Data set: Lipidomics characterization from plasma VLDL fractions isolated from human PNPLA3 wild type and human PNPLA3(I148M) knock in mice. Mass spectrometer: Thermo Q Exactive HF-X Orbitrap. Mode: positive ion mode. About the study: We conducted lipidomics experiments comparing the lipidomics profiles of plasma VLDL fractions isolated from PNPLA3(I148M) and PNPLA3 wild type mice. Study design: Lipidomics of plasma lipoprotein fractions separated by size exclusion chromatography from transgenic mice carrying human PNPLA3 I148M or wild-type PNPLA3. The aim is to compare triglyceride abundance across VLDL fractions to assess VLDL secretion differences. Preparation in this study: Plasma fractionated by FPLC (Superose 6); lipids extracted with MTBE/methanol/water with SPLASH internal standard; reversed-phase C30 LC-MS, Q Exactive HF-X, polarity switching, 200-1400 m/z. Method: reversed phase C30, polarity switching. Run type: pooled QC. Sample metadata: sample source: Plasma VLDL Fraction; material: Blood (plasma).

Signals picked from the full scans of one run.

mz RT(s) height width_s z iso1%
279.1923 1522 4.7e5 9 - -
329.1563 1522 4.3e5 6 - -
365.1920 1522 4.1e5 7 - -
401.2255 1522 4.0e5 6 - -
280.1759 1522 4.0e5 9 - -
351.2133 1522 3.9e5 8 - -
351.2497 1522 3.9e5 10 - -
274.1504 1522 3.7e5 7 - -
395.2146 1522 3.6e5 6 - -
220.9344 1522 3.6e5 6 - -
382.1824 1522 3.5e5 7 - -
381.2238 1522 3.4e5 7 - -
311.2183 1522 3.4e5 17 - -
291.1553 1522 3.3e5 11 - -
354.1875 1522 3.2e5 7 - -
250.1293 1522 3.1e5 12 - -
262.1290 1522 3.1e5 5 - -
451.2029 1522 3.1e5 4 - -
291.1923 1522 3.0e5 13 - -
347.2183 1522 3.0e5 7 - -
277.2018 1522 2.9e5 15 - -
263.1488 1522 2.7e5 82 - -
397.2303 1522 2.6e5 6 - -
439.2405 1522 2.6e5 5 - -
370.1827 1522 2.5e5 6 - -
305.1967 1522 2.5e5 9 - -
291.1808 1522 2.4e5 5 - -
366.1876 1522 2.3e5 7 - -
369.1279 1522 2.1e5 3 - -
393.2354 1522 2.0e5 4 - -
381.1986 1522 1.9e5 3 - -
469.2508 1522 1.9e5 7 - -
351.1763 1523 6.5e5 7 - -
367.2083 1523 5.9e5 6 - -
279.1560 1523 5.6e5 8 - -
413.2250 1523 5.3e5 6 - -
303.1558 1523 5.3e5 6 - -
427.2409 1523 4.8e5 5 - -
288.9214 1523 4.7e5 6 - -
307.1494 1523 4.6e5 7 - -
205.0193 1523 4.5e5 6 - -
425.2249 1523 4.5e5 6 - -
443.2358 1523 4.5e5 5 - -
272.9440 1523 4.4e5 6 - -
295.2126 1523 4.2e5 11 - -
335.1435 1523 3.4e5 7 - -
266.1233 1523 3.3e5 7 - -
336.1770 1523 3.3e5 7 - -
439.2037 1523 3.2e5 7 - -
249.2070 1523 3.2e5 10 - -
411.2092 1523 3.1e5 7 - -
210.1429 1523 3.1e5 8 - -
295.9562 1523 3.0e5 6 - -
345.2392 1523 2.9e5 6 - -
349.1975 1523 2.9e5 8 - -
392.9933 1523 2.7e5 6 - -
233.1394 1523 2.6e5 10 - -
333.2027 1523 2.5e5 8 - -
377.2287 1523 2.5e5 4 - -
247.1915 1523 2.4e5 7 - -
348.1770 1523 2.4e5 7 - -
417.2201 1523 2.4e5 6 - -
232.1546 1523 2.4e5 13 - -
265.1321 1523 2.3e5 7 - -
377.2038 1523 2.2e5 7 - -
242.9252 1523 2.2e5 4 - -
309.2390 1523 2.1e5 9 - -
340.9312 1523 2.0e5 3 - -
228.1897 1523 2.0e5 5 - -
302.1969 1523 1.9e5 7 - -
405.1978 1523 1.9e5 3 - -
347.1815 1523 1.8e5 5 - -
212.1514 1523 6.2e5 7 - -
353.2288 1523 6.0e5 12 - -
409.2301 1523 4.3e5 4 - -
441.2195 1523 3.7e5 6 - -
247.1550 1523 3.6e5 7 - -
236.1503 1523 3.6e5 9 - -
261.1706 1523 3.2e5 8 - -
352.2085 1523 3.0e5 8 - -
350.1929 1523 2.6e5 7 - -
333.1655 1523 2.6e5 8 - -
302.2334 1523 2.2e5 3 - -
334.1978 1523 1.8e5 6 - -
307.1871 1524 6.8e5 7 - -
283.1871 1524 6.3e5 10 - -
213.1707 1524 6.2e5 16 - -
265.1767 1524 5.9e5 7 - -
249.1542 1524 5.4e5 8 - -
213.2071 1524 3.9e5 12 - -
368.2034 1524 3.8e5 7 - -
305.2078 1524 3.7e5 12 - -
453.2191 1524 3.6e5 6 - -
412.3177 1524 3.3e5 11 - -
232.1198 1524 3.2e5 5 - -
264.1812 1524 3.1e5 10 - -
407.2143 1524 2.9e5 4 - -
338.1928 1524 2.9e5 7 - -
421.2302 1524 2.8e5 4 - -
266.1606 1524 2.8e5 7 - -
242.1609 1524 2.7e5 15 - -
217.1195 1524 2.7e5 31 - -
233.1757 1524 2.6e5 12 - -
369.2240 1524 2.5e5 5 - -
317.1930 1524 2.4e5 8 - -
247.1389 1524 2.0e5 7 - -
278.2333 1524 1.9e5 4 - -
303.2537 1524 1.8e5 5 - -
343.2234 1524 1.8e5 5 - -
210.1730 1524 6.9e5 5 - -
367.2445 1524 4.4e5 9 - -
356.2035 1524 4.4e5 6 - -
237.2070 1524 3.7e5 9 - -
467.2354 1524 3.3e5 4 - -
252.1532 1524 3.1e5 4 - -
349.2091 1524 3.1e5 7 - -
381.2354 1524 3.0e5 6 - -
403.3173 1524 3.0e5 13 - -
321.2391 1524 2.9e5 10 - -
273.0851 1524 2.7e5 8 - -
280.2126 1524 2.5e5 7 - -
340.1715 1524 2.4e5 6 - -
301.1866 1524 2.4e5 6 - -
327.2132 1524 2.4e5 12 - -
423.2087 1524 2.2e5 7 - -
277.1767 1524 2.1e5 8 - -
213.0044 1524 2.0e5 5 - -
319.2599 1524 1.8e5 6 - -
379.2197 1525 5.2e5 7 - -
347.2548 1525 4.8e5 11 - -
230.1861 1525 3.1e5 11 - -
280.0963 1525 3.0e5 29 - -
307.2235 1525 2.8e5 9 - -
305.1713 1525 2.7e5 11 - -
289.2380 1525 2.6e5 3 - -
243.0191 1525 2.5e5 11 - -
257.1967 1525 2.0e5 12 - -
203.1287 1525 1.9e5 3 - -
303.1922 1525 1.9e5 7 - -
305.2442 1525 1.9e5 11 - -
391.2194 1525 1.8e5 5 - -
210.1347 1525 3.2e5 8 - -
205.0747 1525 2.9e5 9 - -
216.1454 1525 2.8e5 15 - -
251.1613 1525 2.7e5 9 - -
263.1611 1525 2.6e5 9 - -
294.2276 1525 2.6e5 12 - -
201.1709 1525 2.1e5 12 - -
322.1979 1525 2.1e5 7 - -
220.1554 1525 2.0e5 9 - -
338.2032 1525 2.0e5 7 - -
317.2079 1525 2.0e5 8 - -
222.1348 1526 4.1e5 15 - -
331.2235 1526 2.5e5 15 - -
317.2443 1526 1.9e5 7 - -
295.2236 1526 5.1e5 13 - -
242.1721 1526 3.9e5 5 - -
234.1344 1526 2.4e5 17 - -
271.2124 1526 1.8e5 9 - -
290.2333 1526 1.8e5 7 - -
224.1505 1527 6.2e5 12 - -
211.0923 1527 5.6e5 15 - -
398.3021 1527 4.2e5 9 - -
294.1919 1527 1.9e5 5 - -
254.1970 1527 1.8e5 15 - -
301.2228 1527 3.8e5 9 - -
215.1613 1527 6.6e5 14 - -
347.2297 1527 4.4e5 7 - -
242.1973 1527 4.3e5 8 - -
235.1914 1528 4.9e5 18 - -
269.2331 1528 4.4e5 8 - -
202.1912 1528 2.3e5 15 - -
333.2141 1529 1.9e5 10 - -
273.1917 1529 2.5e5 20 - -
221.1758 1530 6.5e5 23 - -
314.1522 1530 2.8e5 17 - -
349.2705 1530 2.2e5 9 - -
299.2075 1530 2.0e5 11 - -
271.1872 1530 5.8e5 22 - -
265.2383 1531 5.4e5 24 1 18
292.1510 1533 3.2e5 11 - -
259.1873 1534 2.8e5 10 - -
335.2548 1534 5.2e5 18 - -
251.2227 1535 5.9e5 22 - -
288.1778 1536 2.7e5 22 - -
249.1455 1536 5.2e5 18 - -
305.0284 1537 2.7e5 36 - -
275.1610 1537 2.2e5 28 - -
246.1752 1539 1.9e5 15 - -
242.0344 1540 4.4e5 2 - -
379.0131 1540 3.9e5 4 - -
256.0865 1540 2.5e5 2 - -
228.0732 1546 1.8e5 26 - -
316.0012 1547 2.1e5 20 - -
296.9703 1550 2.3e5 29 - -
573.8997 1550 2.0e5 2 - -
245.0540 1551 2.9e5 28 - -
227.0902 1552 2.4e5 18 - -
218.0711 1553 1.8e5 21 - -
573.9000 1558 2.1e5 2 - -
225.0651 1567 2.1e5 43 - -
223.0697 1571 5.0e5 45 1 6
